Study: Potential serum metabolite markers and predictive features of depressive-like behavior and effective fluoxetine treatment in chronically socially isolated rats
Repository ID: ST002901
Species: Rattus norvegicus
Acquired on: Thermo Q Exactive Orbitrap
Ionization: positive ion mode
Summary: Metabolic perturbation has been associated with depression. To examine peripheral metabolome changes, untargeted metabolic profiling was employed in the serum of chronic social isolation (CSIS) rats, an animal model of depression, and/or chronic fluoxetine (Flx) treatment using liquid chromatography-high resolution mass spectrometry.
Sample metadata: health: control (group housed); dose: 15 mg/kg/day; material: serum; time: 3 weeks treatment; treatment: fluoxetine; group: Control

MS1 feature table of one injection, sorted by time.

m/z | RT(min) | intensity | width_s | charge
177.102 | 1.27 | 7.1e5 | 17 | -
151.086 | 1.27 | 3.2e5 | 14 | -
111.055 | 1.27 | 2.6e5 | 14 | -
158.096 | 1.27 | 1.3e5 | 21 | -
205.097 | 1.27 | 8.0e4 | 17 | -
130.061 | 1.27 | 6.8e4 | 17 | -
100.039 | 1.27 | 4.0e4 | 43 | -
120.044 | 1.33 | 5.0e5 | 21 | -
138.055 | 1.33 | 2.8e5 | 17 | -
155.070 | 1.33 | 1.7e5 | 14 | -
228.159 | 1.33 | 1.3e5 | 14 | -
155.117 | 1.33 | 8.9e4 | 17 | -
166.086 | 1.38 | 1.6e6 | 14 | -
252.159 | 1.38 | 1.0e6 | 20 | -
223.051 | 1.38 | 8.5e5 | 24 | -
230.138 | 1.38 | 6.1e5 | 10 | -
200.128 | 1.38 | 5.7e5 | 14 | -
251.084 | 1.38 | 5.2e5 | 20 | -
351.215 | 1.38 | 4.5e5 | 20 | -
270.169 | 1.38 | 3.9e5 | 17 | -
120.081 | 1.38 | 3.8e5 | 14 | -
214.143 | 1.38 | 3.8e5 | 17 | -
205.041 | 1.38 | 3.5e5 | 14 | -
208.096 | 1.38 | 3.5e5 | 14 | -
161.071 | 1.38 | 3.3e5 | 14 | -
177.046 | 1.38 | 2.9e5 | 14 | -
322.200 | 1.38 | 2.9e5 | 14 | -
168.101 | 1.38 | 2.9e5 | 14 | -
154.086 | 1.38 | 2.9e5 | 20 | -
254.138 | 1.38 | 2.8e5 | 24 | -
169.076 | 1.38 | 2.7e5 | 17 | -
267.170 | 1.38 | 2.7e5 | 14 | -
296.185 | 1.38 | 2.6e5 | 14 | -
224.127 | 1.38 | 2.6e5 | 14 | -
228.122 | 1.38 | 2.5e5 | 14 | -
227.138 | 1.38 | 2.4e5 | 14 | -
254.174 | 1.38 | 2.3e5 | 10 | -
242.138 | 1.38 | 2.2e5 | 14 | -
180.101 | 1.38 | 2.1e5 | 23 | -
272.148 | 1.38 | 2.0e5 | 17 | -
226.107 | 1.38 | 1.9e5 | 17 | -
282.169 | 1.38 | 1.9e5 | 14 | -
146.063 | 1.38 | 1.6e5 | 14 | -
222.112 | 1.38 | 1.6e5 | 14 | -
266.138 | 1.38 | 1.6e5 | 23 | -
202.143 | 1.38 | 1.3e5 | 14 | -
241.154 | 1.38 | 1.2e5 | 23 | -
286.164 | 1.38 | 1.2e5 | 10 | -
223.107 | 1.38 | 1.1e5 | 20 | -
164.107 | 1.38 | 1.1e5 | 20 | -
209.117 | 1.38 | 8.4e4 | 14 | -
238.062 | 1.38 | 8.1e4 | 27 | -
121.065 | 1.38 | 8.0e4 | 16 | -
288.143 | 1.38 | 5.7e4 | 23 | -
221.153 | 1.38 | 5.1e4 | 17 | -
140.107 | 1.44 | 6.7e5 | 13 | -
151.096 | 1.44 | 5.1e5 | 16 | -
134.096 | 1.44 | 4.0e5 | 10 | -
184.096 | 1.44 | 3.5e5 | 16 | -
168.123 | 1.44 | 2.9e5 | 14 | -
158.117 | 1.44 | 2.0e5 | 20 | -
162.091 | 1.44 | 1.6e5 | 26 | -
187.078 | 1.44 | 1.3e5 | 17 | -
188.128 | 1.44 | 1.0e5 | 16 | -
251.185 | 1.44 | 8.1e4 | 23 | -
297.144 | 1.50 | 1.1e6 | 20 | 1
235.107 | 1.50 | 6.9e5 | 20 | -
226.143 | 1.50 | 5.6e5 | 16 | -
300.179 | 1.50 | 8.3e4 | 23 | -
83.050 | 1.50 | 5.2e4 | 16 | -
181.085 | 1.50 | 3.0e4 | 23 | -
130.065 | 1.55 | 1.6e6 | 20 | -
101.079 | 1.55 | 1.5e6 | 13 | -
60.045 | 1.55 | 1.3e6 | 19 | -
124.039 | 1.55 | 1.2e6 | 13 | -
89.071 | 1.55 | 1.2e6 | 13 | -
281.058 | 1.55 | 1.2e6 | 26 | -
196.096 | 1.55 | 1.1e6 | 20 | -
164.070 | 1.55 | 1.1e6 | 10 | -
146.081 | 1.55 | 1.1e6 | 10 | -
194.081 | 1.55 | 9.7e5 | 13 | -
158.081 | 1.55 | 8.5e5 | 13 | -
160.096 | 1.55 | 7.0e5 | 13 | -
186.112 | 1.55 | 6.7e5 | 20 | -
198.112 | 1.55 | 5.3e5 | 20 | -
172.096 | 1.55 | 4.9e5 | 13 | -
144.102 | 1.55 | 4.8e5 | 13 | -
212.128 | 1.55 | 4.7e5 | 20 | -
119.060 | 1.55 | 4.5e5 | 13 | -
125.071 | 1.55 | 4.1e5 | 13 | -
152.070 | 1.55 | 4.0e5 | 13 | -
155.081 | 1.55 | 3.9e5 | 13 | -
261.122 | 1.55 | 3.3e5 | 13 | -
137.071 | 1.55 | 3.1e5 | 13 | -
244.117 | 1.55 | 3.0e5 | 16 | -
142.086 | 1.55 | 2.9e5 | 13 | -
125.096 | 1.55 | 2.9e5 | 13 | -
183.112 | 1.55 | 2.8e5 | 13 | -
181.097 | 1.55 | 2.7e5 | 13 | -
211.107 | 1.55 | 2.7e5 | 13 | -
141.102 | 1.55 | 2.6e5 | 20 | -
220.096 | 1.55 | 2.5e5 | 23 | -
199.107 | 1.55 | 2.5e5 | 20 | -
255.112 | 1.55 | 2.4e5 | 23 | -
112.075 | 1.55 | 2.3e5 | 13 | -
251.138 | 1.55 | 2.3e5 | 23 | -
188.091 | 1.55 | 2.3e5 | 16 | -
124.075 | 1.55 | 2.2e5 | 13 | -
140.070 | 1.55 | 2.2e5 | 13 | -
143.081 | 1.55 | 2.0e5 | 13 | -
367.210 | 1.55 | 2.0e5 | 13 | -
144.065 | 1.55 | 1.8e5 | 20 | -
149.071 | 1.55 | 1.8e5 | 13 | -
367.335 | 1.55 | 1.6e5 | 9 | -
216.122 | 1.55 | 1.5e5 | 20 | -
156.102 | 1.55 | 1.5e5 | 26 | -
214.107 | 1.55 | 1.4e5 | 27 | -
182.081 | 1.55 | 1.3e5 | 19 | -
167.081 | 1.55 | 1.2e5 | 36 | -
80.049 | 1.55 | 1.1e5 | 13 | -
191.081 | 1.55 | 1.1e5 | 26 | -
136.075 | 1.55 | 9.9e4 | 13 | -
190.107 | 1.55 | 9.5e4 | 13 | -
288.179 | 1.55 | 7.0e4 | 16 | -
163.086 | 1.55 | 6.7e4 | 16 | -
82.052 | 1.55 | 5.2e4 | 23 | -
132.065 | 1.60 | 9.9e5 | 10 | -
219.112 | 1.60 | 6.3e5 | 16 | -
61.040 | 1.60 | 5.5e5 | 20 | -
169.097 | 1.60 | 5.0e5 | 13 | -
213.123 | 1.60 | 4.7e5 | 13 | -
245.091 | 1.60 | 4.1e5 | 16 | 1
160.075 | 1.60 | 3.6e5 | 13 | -
170.081 | 1.60 | 3.0e5 | 13 | -
141.066 | 1.60 | 2.9e5 | 16 | -
188.070 | 1.60 | 2.8e5 | 10 | -
301.117 | 1.60 | 2.8e5 | 13 | -
128.070 | 1.60 | 2.7e5 | 19 | -
110.060 | 1.60 | 2.6e5 | 13 | -
195.076 | 1.60 | 1.9e5 | 20 | -
76.039 | 1.60 | 1.6e5 | 13 | -
148.075 | 1.60 | 1.6e5 | 10 | -
122.060 | 1.60 | 8.9e4 | 13 | -
122.084 | 1.60 | 7.2e4 | 16 | -
139.111 | 1.60 | 3.5e4 | 23 | -
79.021 | 1.65 | 6.0e5 | 13 | -
104.070 | 1.65 | 5.8e5 | 13 | -
165.065 | 1.65 | 5.0e5 | 16 | -
128.107 | 1.65 | 4.7e5 | 16 | -
152.107 | 1.65 | 4.3e5 | 13 | -
225.123 | 1.65 | 3.6e5 | 16 | -
189.094 | 1.65 | 3.1e5 | 10 | -
223.051 | 1.65 | 2.9e5 | 16 | -
237.123 | 1.65 | 1.5e5 | 26 | -
232.117 | 1.65 | 1.1e5 | 16 | -
151.075 | 1.65 | 7.7e4 | 16 | -
193.097 | 1.65 | 7.2e4 | 39 | -
100.112 | 1.65 | 3.1e4 | 46 | -
151.086 | 1.71 | 2.4e5 | 19 | -
283.128 | 1.71 | 2.3e5 | 13 | -
601.264 | 1.71 | 1.6e5 | 13 | -
195.112 | 1.71 | 1.6e5 | 23 | -
135.091 | 1.71 | 1.1e5 | 20 | -
384.346 | 1.71 | 4.0e4 | 40 | -
202.107 | 1.76 | 1.3e6 | 10 | -
184.096 | 1.76 | 7.8e5 | 13 | -
61.040 | 1.76 | 5.7e5 | 13 | -
96.044 | 1.76 | 5.2e5 | 10 | -
432.279 | 1.76 | 5.0e5 | 10 | -
114.091 | 1.76 | 4.4e5 | 16 | -
187.144 | 1.76 | 3.9e5 | 10 | -
126.091 | 1.76 | 3.1e5 | 33 | -
246.133 | 1.76 | 3.0e5 | 10 | -
299.138 | 1.76 | 1.8e5 | 23 | -
171.112 | 1.76 | 1.4e5 | 23 | -
204.069 | 1.76 | 9.5e4 | 13 | -
149.107 | 1.76 | 8.6e4 | 13 | -
178.089 | 1.82 | 5.0e5 | 10 | -
178.063 | 1.82 | 4.3e5 | 13 | -
64.016 | 1.82 | 3.6e5 | 20 | -
205.133 | 1.82 | 3.2e5 | 13 | -
135.055 | 1.82 | 3.1e5 | 13 | -
269.094 | 1.82 | 2.6e5 | 13 | -
133.076 | 1.82 | 2.0e5 | 13 | -
83.068 | 1.82 | 8.3e4 | 16 | -
84.066 | 1.82 | 8.2e4 | 39 | -
256.299 | 1.82 | 4.3e4 | 29 | -
83.072 | 1.82 | 3.1e4 | 33 | -
368.351 | 1.82 | 3.0e4 | 13 | -
128.062 | 1.87 | 3.0e5 | 13 | -
67.042 | 1.87 | 2.2e5 | 46 | -
83.057 | 1.87 | 2.0e5 | 48 | -
278.211 | 1.87 | 1.3e5 | 13 | -
121.076 | 1.87 | 9.9e4 | 23 | -
147.983 | 1.87 | 2.8e4 | 50 | -
130.065 | 1.93 | 1.3e6 | 13 | -
102.055 | 1.93 | 1.8e5 | 16 | -
166.049 | 1.93 | 1.4e5 | 20 | -
243.102 | 1.93 | 9.0e4 | 13 | -
162.055 | 1.98 | 1.1e6 | 10 | -
84.057 | 1.98 | 5.9e5 | 42 | -
127.050 | 1.98 | 5.5e5 | 13 | -
199.107 | 1.98 | 2.2e5 | 13 | -
176.037 | 1.98 | 5.3e4 | 16 | -
61.040 | 2.04 | 5.4e5 | 13 | -
83.057 | 2.04 | 5.1e5 | 48 | -
125.107 | 2.04 | 4.7e5 | 13 | -
245.091 | 2.04 | 4.7e5 | 16 | -
227.078 | 2.04 | 3.7e5 | 26 | -
143.118 | 2.04 | 2.4e5 | 10 | -
166.034 | 2.04 | 2.3e5 | 23 | -
172.088 | 2.04 | 2.2e5 | 23 | -
209.043 | 2.04 | 2.0e5 | 23 | -
180.101 | 2.04 | 2.0e5 | 13 | -
142.023 | 2.04 | 1.7e5 | 23 | -
155.081 | 2.04 | 1.5e5 | 13 | -
191.117 | 2.04 | 1.3e5 | 13 | -
149.015 | 2.04 | 1.1e5 | 23 | -
167.039 | 2.04 | 8.8e4 | 26 | -
127.094 | 2.04 | 8.0e4 | 16 | -
246.065 | 2.04 | 7.9e4 | 29 | -
138.010 | 2.04 | 7.8e4 | 29 | -
142.065 | 2.04 | 7.1e4 | 32 | -
165.046 | 2.09 | 1.2e6 | 26 | -
225.081 | 2.09 | 1.1e6 | 29 | -
151.030 | 2.09 | 8.8e5 | 26 | 1
128.062 | 2.09 | 8.3e5 | 23 | 1
248.083 | 2.09 | 6.6e5 | 23 | 1
164.073 | 2.09 | 6.3e5 | 13 | -
221.109 | 2.09 | 6.2e5 | 16 | -
129.069 | 2.09 | 5.9e5 | 23 | 1
138.994 | 2.09 | 5.6e5 | 23 | -
387.149 | 2.09 | 5.0e5 | 13 | -
154.077 | 2.09 | 4.3e5 | 23 | -
128.081 | 2.09 | 4.1e5 | 16 | -
643.426 | 2.09 | 3.6e5 | 13 | -
168.080 | 2.09 | 2.9e5 | 23 | -
520.331 | 2.09 | 2.8e5 | 13 | -
177.046 | 2.09 | 2.7e5 | 23 | -
116.061 | 2.09 | 2.6e5 | 23 | -
226.065 | 2.09 | 2.4e5 | 23 | -
144.093 | 2.09 | 2.1e5 | 29 | -
390.148 | 2.09 | 1.9e5 | 10 | -
130.077 | 2.09 | 1.9e5 | 26 | -
142.077 | 2.09 | 1.5e5 | 23 | -
114.010 | 2.09 | 1.1e5 | 23 | -
89.038 | 2.09 | 1.0e5 | 23 | -
85.067 | 2.09 | 7.9e4 | 42 | -
221.128 | 2.09 | 7.9e4 | 26 | -
143.072 | 2.09 | 7.9e4 | 26 | -
127.007 | 2.09 | 6.8e4 | 26 | -
182.985 | 2.09 | 6.5e4 | 59 | -
180.038 | 2.09 | 6.1e4 | 13 | -
77.038 | 2.09 | 5.8e4 | 23 | -
116.007 | 2.09 | 5.3e4 | 23 | -
67.054 | 2.09 | 4.8e4 | 16 | -
124.100 | 2.09 | 4.7e4 | 55 | -
298.095 | 2.14 | 1.4e6 | 13 | -
60.045 | 2.14 | 6.3e5 | 98 | -
141.010 | 2.14 | 5.8e5 | 26 | 1
224.065 | 2.14 | 4.1e5 | 23 | -
136.061 | 2.14 | 3.6e5 | 26 | -
170.081 | 2.14 | 3.1e5 | 23 | -
143.085 | 2.14 | 2.9e5 | 26 | -
224.104 | 2.14 | 2.6e5 | 23 | -
125.010 | 2.14 | 1.9e5 | 26 | -
167.073 | 2.14 | 1.9e5 | 23 | -
182.036 | 2.14 | 1.8e5 | 23 | -
224.114 | 2.14 | 1.6e5 | 19 | -
226.062 | 2.14 | 1.5e5 | 26 | -
178.041 | 2.14 | 1.5e5 | 26 | -
327.190 | 2.14 | 1.4e5 | 19 | -
285.097 | 2.14 | 1.1e5 | 16 | -
83.052 | 2.14 | 9.8e4 | 29 | -
179.044 | 2.14 | 8.2e4 | 23 | -
226.118 | 2.14 | 8.1e4 | 23 | -
223.075 | 2.14 | 6.3e4 | 16 | -
154.023 | 2.14 | 6.0e4 | 23 | -
147.091 | 2.14 | 5.4e4 | 29 | -
106.052 | 2.14 | 4.7e4 | 46 | -
82.052 | 2.14 | 4.6e4 | 43 | -
83.075 | 2.14 | 3.7e4 | 29 | -
83.045 | 2.14 | 3.3e4 | 42 | -
224.092 | 2.20 | 1.4e6 | 26 | 1
224.098 | 2.20 | 6.1e5 | 29 | -
140.026 | 2.20 | 5.8e5 | 23 | -
447.158 | 2.20 | 5.6e5 | 16 | 1
115.054 | 2.20 | 5.6e5 | 26 | 1
534.144 | 2.20 | 4.6e5 | 10 | -
224.101 | 2.20 | 3.4e5 | 29 | -
207.065 | 2.20 | 3.1e5 | 26 | -
219.173 | 2.20 | 2.5e5 | 16 | -
140.991 | 2.20 | 2.1e5 | 23 | -
152.026 | 2.20 | 2.0e5 | 26 | -
430.124 | 2.20 | 1.9e5 | 10 | -
125.020 | 2.20 | 1.8e5 | 23 | -
279.133 | 2.20 | 1.3e5 | 16 | -
144.056 | 2.20 | 1.1e5 | 26 | -
141.069 | 2.20 | 9.6e4 | 26 | -
101.037 | 2.20 | 9.5e4 | 26 | -
137.014 | 2.20 | 9.0e4 | 19 | -
127.053 | 2.20 | 8.9e4 | 23 | -
542.822 | 2.20 | 8.3e4 | 29 | -
98.999 | 2.20 | 8.2e4 | 19 | -
83.040 | 2.20 | 7.4e4 | 39 | -
171.080 | 2.20 | 6.8e4 | 23 | -
156.080 | 2.20 | 5.9e4 | 13 | -
102.045 | 2.20 | 5.8e4 | 23 | -
164.037 | 2.20 | 4.7e4 | 23 | -
133.105 | 2.20 | 4.5e4 | 33 | -
106.065 | 2.20 | 4.5e4 | 23 | -
224.170 | 2.25 | 1.0e5 | 23 | -
72.081 | 2.25 | 1.0e5 | 69 | -
170.096 | 2.25 | 8.9e4 | 46 | -
236.083 | 2.25 | 6.3e4 | 26 | -
131.081 | 2.25 | 3.9e4 | 42 | -
108.068 | 2.30 | 4.0e5 | 197 | -
130.159 | 2.30 | 2.5e5 | 109 | -
564.357 | 2.30 | 1.7e5 | 13 | -
226.143 | 2.30 | 1.5e5 | 13 | -
83.080 | 2.30 | 7.4e4 | 52 | -
83.071 | 2.30 | 5.9e4 | 13 | -
256.299 | 2.30 | 5.4e4 | 23 | -
110.020 | 2.30 | 4.8e4 | 59 | -
368.424 | 2.30 | 4.8e4 | 43 | -
350.268 | 2.30 | 4.5e4 | 20 | -
83.058 | 2.36 | 5.8e5 | 52 | -
134.081 | 2.36 | 3.6e5 | 10 | -
160.096 | 2.36 | 3.1e5 | 13 | -
141.102 | 2.36 | 1.4e5 | 16 | -
220.088 | 2.36 | 9.2e4 | 10 | -
239.148 | 2.36 | 5.8e4 | 23 | -
223.051 | 2.36 | 4.9e4 | 10 | -
298.127 | 2.36 | 3.3e4 | 23 | -
231.133 | 2.41 | 6.4e5 | 10 | -
454.209 | 2.41 | 2.8e5 | 13 | -
440.194 | 2.41 | 2.8e5 | 10 | 1
282.119 | 2.41 | 2.3e5 | 10 | -
269.149 | 2.41 | 1.1e5 | 13 | -
125.071 | 2.41 | 9.8e4 | 13 | -
209.091 | 2.41 | 8.1e4 | 23 | -
439.277 | 2.41 | 6.5e4 | 13 | -
253.116 | 2.41 | 5.8e4 | 20 | -
200.091 | 2.41 | 3.2e4 | 27 | -
126.021 | 2.41 | 3.1e4 | 23 | -
146.081 | 2.47 | 7.8e5 | 13 | -
217.118 | 2.47 | 7.5e5 | 13 | -
261.144 | 2.47 | 6.7e5 | 13 | -
198.076 | 2.47 | 1.9e5 | 33 | 1
195.076 | 2.47 | 1.6e5 | 13 | -
484.220 | 2.47 | 1.5e5 | 13 | -
223.144 | 2.47 | 1.0e5 | 13 | -
112.075 | 2.47 | 8.0e4 | 13 | -
117.074 | 2.47 | 6.7e4 | 30 | -
283.126 | 2.47 | 6.6e4 | 10 | -
241.154 | 2.47 | 5.6e4 | 13 | -
189.123 | 2.47 | 4.7e4 | 13 | -
172.096 | 2.47 | 4.5e4 | 23 | -
110.060 | 2.53 | 7.3e5 | 10 | -
281.149 | 2.53 | 4.6e5 | 13 | 1
167.073 | 2.53 | 2.8e5 | 13 | -
264.143 | 2.53 | 2.1e5 | 30 | 1
96.044 | 2.53 | 1.9e5 | 13 | -
162.076 | 2.53 | 1.1e5 | 10 | -
202.107 | 2.53 | 7.0e4 | 17 | -
126.055 | 2.53 | 6.8e4 | 13 | -
388.132 | 2.53 | 5.1e4 | 20 | -
140.070 | 2.53 | 4.6e4 | 13 | -
267.171 | 2.53 | 3.8e4 | 30 | -
138.091 | 2.53 | 3.4e4 | 27 | -
169.097 | 2.53 | 2.6e4 | 23 | -
119.060 | 2.53 | 2.1e4 | 27 | -
307.074 | 2.58 | 2.7e5 | 13 | -
161.092 | 2.58 | 1.9e5 | 10 | -
168.076 | 2.58 | 1.7e5 | 13 | -
154.061 | 2.58 | 1.1e5 | 13 | -
112.050 | 2.58 | 8.5e4 | 17 | -
608.383 | 2.58 | 7.8e4 | 13 | -
229.118 | 2.58 | 7.0e4 | 23 | -
226.107 | 2.58 | 6.4e4 | 30 | -
126.066 | 2.58 | 5.1e4 | 17 | -
278.159 | 2.58 | 4.1e4 | 33 | -
260.148 | 2.58 | 3.5e4 | 20 | -
217.097 | 2.58 | 2.7e4 | 23 | -
176.037 | 2.58 | 2.4e4 | 23 | -
387.138 | 2.58 | 2.3e4 | 17 | -
367.339 | 2.58 | 2.0e4 | 23 | -
251.120 | 2.64 | 7.6e5 | 13 | 1
206.102 | 2.64 | 2.2e5 | 17 | -
267.097 | 2.64 | 1.3e5 | 13 | -
626.461 | 2.64 | 1.2e5 | 13 | -
250.128 | 2.64 | 9.0e4 | 27 | -
183.076 | 2.64 | 7.8e4 | 20 | -
242.075 | 2.64 | 7.7e4 | 30 | -
498.287 | 2.64 | 7.5e4 | 17 | -
447.382 | 2.64 | 5.2e4 | 30 | -
262.128 | 2.64 | 5.0e4 | 30 | -
204.123 | 2.64 | 4.8e4 | 17 | -
133.076 | 2.64 | 4.7e4 | 13 | -
216.122 | 2.64 | 4.0e4 | 30 | -
